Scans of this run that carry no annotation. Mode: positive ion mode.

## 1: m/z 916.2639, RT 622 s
610.8704 <100>; 611.8778 <999>; 612.8843 <910>; 613.8901 <365>

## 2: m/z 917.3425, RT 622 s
611.8774 <94>; 612.8824 <713>; 613.8896 <498>; 614.8927 <58>;
917.3408 <999>

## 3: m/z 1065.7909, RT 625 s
266.9996 <29>; 281.0505 <59>; 282.0501 <25>; 341.0169 <55>;
342.0178 <25>; 355.0696 <167>; 356.0694 <84>; 357.0657 <64>;
371.1008 <156>; 372.1016 <75>; 373.0993 <65>; 429.0887 <75>;
430.0880 <53>; 431.0879 <46>; 445.1198 <83>; 446.1198 <48>;
447.1176 <43>; 1065.7974 <999>

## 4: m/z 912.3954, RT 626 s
606.8461 <79>; 607.8525 <876>; 608.8594 <999>; 609.8654 <920>;
610.8715 <659>; 611.8777 <490>; 612.8855 <296>; 613.8904 <132>

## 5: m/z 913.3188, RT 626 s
607.8538 <33>; 608.8583 <323>; 609.8652 <370>; 610.8708 <307>;
611.8768 <220>; 612.8824 <134>; 613.8894 <56>; 913.3168 <999>

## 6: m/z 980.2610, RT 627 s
88.1141 <21>; 503.1089 <32>; 920.2742 <25>; 921.2865 <30>;
922.2994 <340>; 944.8111 <15>; 980.2563 <999>

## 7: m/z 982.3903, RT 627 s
88.1143 <139>; 283.0453 <32>; 355.0673 <51>; 922.3016 <267>;
923.3105 <60>; 924.2999 <512>; 965.6996 <26>; 965.7369 <39>;
982.3849 <999>

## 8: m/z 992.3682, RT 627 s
88.1148 <16>; 100.1150 <35>; 923.2872 <305>; 923.3174 <297>;
924.2914 <68>; 924.3398 <34>; 992.3707 <999>

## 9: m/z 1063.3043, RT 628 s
281.0522 <98>; 355.0750 <149>; 371.1008 <145>; 429.0926 <104>;
445.1127 <103>; 577.1364 <80>; 612.8618 <83>; 918.2523 <126>;
920.2271 <76>; 920.2789 <657>; 920.3210 <51>; 923.3001 <444>;
1002.2706 <277>; 1003.2170 <66>; 1003.2528 <211>; 1003.2831 <527>;
1003.3294 <225>; 1063.2952 <999>

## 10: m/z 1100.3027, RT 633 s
221.0874 <17>; 223.0574 <19>; 266.9986 <46>; 281.0521 <69>;
297.0797 <25>; 341.0172 <103>; 355.0695 <240>; 371.1031 <254>;
429.0897 <153>; 445.1190 <155>; 503.1079 <43>; 519.1438 <22>;
939.3185 <14>; 1040.4714 <15>; 1040.6158 <13>; 1082.1080 <21>;
1096.7766 <14>; 1100.3060 <999>

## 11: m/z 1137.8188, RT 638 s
223.0643 <16>; 266.9971 <32>; 281.0508 <66>; 297.0828 <23>;
341.0183 <73>; 355.0695 <224>; 356.0721 <46>; 371.1002 <233>;
372.0999 <38>; 429.0877 <132>; 430.0802 <18>; 430.0992 <15>;
445.1181 <139>; 446.1198 <31>; 503.1036 <36>; 504.1078 <17>;
519.1408 <27>; 1137.8170 <999>

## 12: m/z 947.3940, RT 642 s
343.0008 <8>; 356.0673 <8>; 609.8693 <8>; 610.8698 <87>;
611.8754 <82>; 612.8746 <18>; 612.8890 <56>; 641.9070 <14>;
642.9221 <183>; 643.9343 <174>; 644.6333 <11>; 644.9375 <122>;
645.9378 <18>; 646.9395 <11>; 862.5819 <16>; 887.4395 <13>;
928.8892 <13>; 947.3877 <999>

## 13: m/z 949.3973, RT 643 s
612.8832 <167>; 613.8889 <100>; 643.9130 <22>; 644.9406 <322>;
645.9431 <145>; 913.4008 <15>; 913.4349 <15>; 949.4000 <999>

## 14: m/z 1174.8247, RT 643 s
223.0624 <20>; 267.0007 <26>; 281.0487 <50>; 282.0494 <17>;
341.0166 <38>; 355.0701 <141>; 356.0687 <49>; 371.1000 <133>;
372.1013 <45>; 415.0314 <13>; 429.0907 <122>; 430.0877 <15>;
445.1201 <99>; 446.1181 <32>; 503.1129 <28>; 504.1121 <13>;
519.1406 <13>; 1174.8282 <999>

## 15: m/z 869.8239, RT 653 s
579.5343 <83>; 580.5378 <383>; 581.5409 <693>; 582.5440 <553>;
869.8252 <999>

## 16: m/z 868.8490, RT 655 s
579.5330 <288>; 580.5367 <904>; 581.5400 <999>

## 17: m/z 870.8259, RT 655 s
579.5339 <22>; 580.5380 <151>; 581.5401 <313>; 582.5451 <423>;
583.5469 <250>; 870.8255 <999>

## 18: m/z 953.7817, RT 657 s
601.5209 <51>; 846.5469 <159>; 871.7679 <999>; 888.6130 <40>;
936.7332 <57>; 953.7737 <719>

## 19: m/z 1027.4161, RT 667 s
633.9312 <187>; 634.9346 <865>; 635.9256 <102>; 760.0215 <94>;
1027.4255 <999>

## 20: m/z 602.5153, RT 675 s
88.1129 <999>; 133.0858 <66>; 212.1180 <77>; 416.2536 <102>;
417.2614 <102>; 525.2134 <52>; 585.4495 <111>

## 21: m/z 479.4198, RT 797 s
88.1135 <999>; 89.1169 <228>

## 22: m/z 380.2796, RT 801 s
88.1134 <132>; 102.1284 <999>; 195.1224 <129>; 201.0455 <64>;
251.0470 <59>; 259.9397 <147>; 279.0930 <834>; 285.9453 <50>;
363.3099 <149>

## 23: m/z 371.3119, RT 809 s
59.0632 <519>; 88.1136 <462>; 101.0591 <67>; 102.1294 <245>;
111.0435 <149>; 129.0553 <428>; 147.0641 <100>; 250.9803 <130>;
259.1882 <72>; 266.9950 <171>; 268.2619 <104>; 284.1654 <94>;
310.9870 <66>; 311.0143 <118>; 311.0462 <105>; 311.1249 <184>;
355.0653 <127>; 371.3138 <999>

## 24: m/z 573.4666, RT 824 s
59.0628 <153>; 88.1132 <30>; 415.2727 <18>; 453.1844 <50>;
453.2007 <19>; 513.1357 <20>; 513.1548 <20>; 513.1964 <20>;
513.2391 <72>; 573.4662 <999>

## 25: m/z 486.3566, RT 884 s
59.0635 <25>; 88.1135 <364>; 102.1325 <18>; 399.2436 <36>;
401.1661 <21>; 486.3563 <999>

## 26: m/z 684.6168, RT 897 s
211.2054 <60>; 221.0815 <54>; 294.1419 <89>; 341.0080 <77>;
383.3136 <142>; 411.3381 <142>; 429.0854 <43>; 439.3557 <87>;
439.3815 <533>; 467.4081 <999>; 495.4353 <196>; 523.4667 <83>;
569.3991 <322>; 580.5467 <125>; 580.8133 <50>; 667.4604 <54>;
682.4502 <54>

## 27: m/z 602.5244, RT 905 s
88.1133 <999>; 133.0889 <42>; 212.1176 <247>; 413.2667 <42>;
416.2549 <85>; 417.2565 <176>; 525.2109 <73>; 537.2618 <59>;
585.4412 <77>

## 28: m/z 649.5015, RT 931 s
88.1130 <158>; 562.3999 <999>

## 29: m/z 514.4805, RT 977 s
88.1134 <853>; 89.0623 <42>; 102.1259 <42>; 116.1441 <42>;
133.0851 <43>; 328.2107 <116>; 329.2093 <183>; 413.2632 <999>;
429.2464 <66>; 497.3882 <126>; 497.4532 <77>; 514.4809 <747>

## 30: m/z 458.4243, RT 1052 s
88.1134 <999>; 102.1265 <108>; 132.1380 <199>; 155.0303 <48>;
173.0415 <55>; 285.1693 <65>; 286.1696 <50>; 315.1802 <127>;
397.2955 <172>; 398.2941 <916>; 423.3654 <61>; 441.3250 <200>;
458.4208 <766>

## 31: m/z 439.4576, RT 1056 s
88.1137 <999>; 102.1282 <107>; 352.2077 <45>; 352.3578 <185>;
379.1693 <46>; 404.3290 <55>; 421.2784 <42>; 422.3505 <66>;
439.4624 <707>

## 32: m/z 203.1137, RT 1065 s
82.9988 <902>; 101.0088 <631>; 101.9509 <48>; 102.1289 <67>;
120.9676 <41>; 143.0197 <143>; 143.0557 <999>; 161.0671 <47>;
203.1113 <332>

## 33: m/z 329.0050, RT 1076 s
98.9847 <981>; 174.9911 <420>; 176.9896 <192>; 250.9995 <281>;
252.9968 <410>; 329.0063 <999>

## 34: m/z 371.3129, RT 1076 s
59.0639 <999>; 88.1138 <395>; 89.1167 <144>; 100.1122 <254>;
101.0573 <92>; 102.1266 <298>; 129.0541 <421>; 147.0633 <123>;
222.9206 <167>; 241.1828 <221>; 251.0176 <161>; 266.9835 <100>;
267.0113 <116>; 309.0141 <71>; 311.0168 <197>; 311.1098 <287>;
336.2821 <74>; 354.3715 <115>

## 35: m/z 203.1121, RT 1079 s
82.9991 <999>; 101.0092 <798>; 111.0055 <55>; 143.0192 <166>;
143.0558 <992>; 161.0657 <65>; 203.1123 <400>

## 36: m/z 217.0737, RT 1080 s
54.9882 <65>; 98.9761 <999>; 114.9195 <106>; 157.0189 <468>;
157.0564 <47>; 159.0336 <57>

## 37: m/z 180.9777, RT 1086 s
61.0674 <778>; 79.0760 <130>; 102.9670 <89>; 103.1171 <178>;
121.0766 <97>; 121.1218 <999>; 180.9781 <611>

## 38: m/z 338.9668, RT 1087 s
98.9755 <222>; 102.1254 <54>; 158.9963 <441>; 159.0339 <153>;
174.9404 <130>; 180.9843 <64>; 198.9586 <41>; 216.9888 <96>;
218.9293 <57>; 219.0185 <170>; 219.0553 <253>; 219.0918 <136>;
256.9635 <870>; 274.9796 <48>; 279.0729 <136>; 279.0853 <51>;
279.1184 <40>; 338.9677 <999>

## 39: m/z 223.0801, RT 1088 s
58.9819 <95>; 101.0091 <66>; 102.9681 <724>; 103.0075 <47>;
103.9545 <44>; 121.0302 <134>; 143.0567 <112>; 149.0240 <999>;
162.9906 <84>; 163.0258 <294>; 163.0760 <46>; 177.0559 <142>;
181.0984 <46>; 190.9954 <55>; 203.0695 <52>; 203.1109 <61>

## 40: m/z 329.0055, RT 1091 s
80.9749 <40>; 98.9848 <870>; 165.0406 <36>; 174.9932 <340>;
176.9882 <259>; 208.8466 <41>; 251.0003 <200>; 252.9976 <382>;
268.9605 <46>; 269.1114 <53>; 329.0059 <999>

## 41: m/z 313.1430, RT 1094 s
91.0552 <742>; 149.0233 <999>; 205.0839 <303>; 234.8898 <47>;
239.0727 <42>; 313.1421 <435>

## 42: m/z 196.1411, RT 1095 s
73.0306 <154>; 84.0821 <70>; 89.0582 <52>; 89.0675 <52>;
98.9806 <83>; 112.0507 <867>; 113.9499 <163>; 133.0649 <96>;
135.0972 <65>; 136.0141 <65>; 136.0437 <65>; 154.0619 <77>;
154.0997 <999>; 154.9791 <207>; 178.0857 <111>; 179.0850 <548>;
179.1071 <74>; 179.1208 <520>

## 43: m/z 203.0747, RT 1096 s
82.9990 <999>; 101.0082 <819>; 143.0223 <144>; 143.0558 <941>;
161.0664 <43>; 161.9674 <44>; 203.0760 <122>

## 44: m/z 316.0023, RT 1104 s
88.1141 <210>; 98.9770 <83>; 100.1137 <89>; 102.1258 <87>;
121.1005 <47>; 195.9192 <76>; 195.9647 <76>; 214.9497 <135>;
225.1713 <65>; 255.9830 <52>; 256.2738 <52>; 256.9639 <999>;
257.9644 <52>; 299.1580 <56>; 299.1861 <131>; 299.2281 <56>

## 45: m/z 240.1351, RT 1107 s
84.0795 <78>; 85.0413 <248>; 88.1109 <42>; 102.0916 <39>;
127.0863 <601>; 149.0238 <87>; 155.1171 <50>; 156.1106 <48>;
177.0536 <47>; 180.9785 <212>; 181.1052 <61>; 195.1225 <99>;
198.0910 <91>; 198.1248 <84>; 198.1650 <73>; 223.1198 <87>;
223.1534 <118>; 240.1345 <999>

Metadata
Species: Rattus norvegicus
Material: lipid standards
Method: RP LC-QTOF
Data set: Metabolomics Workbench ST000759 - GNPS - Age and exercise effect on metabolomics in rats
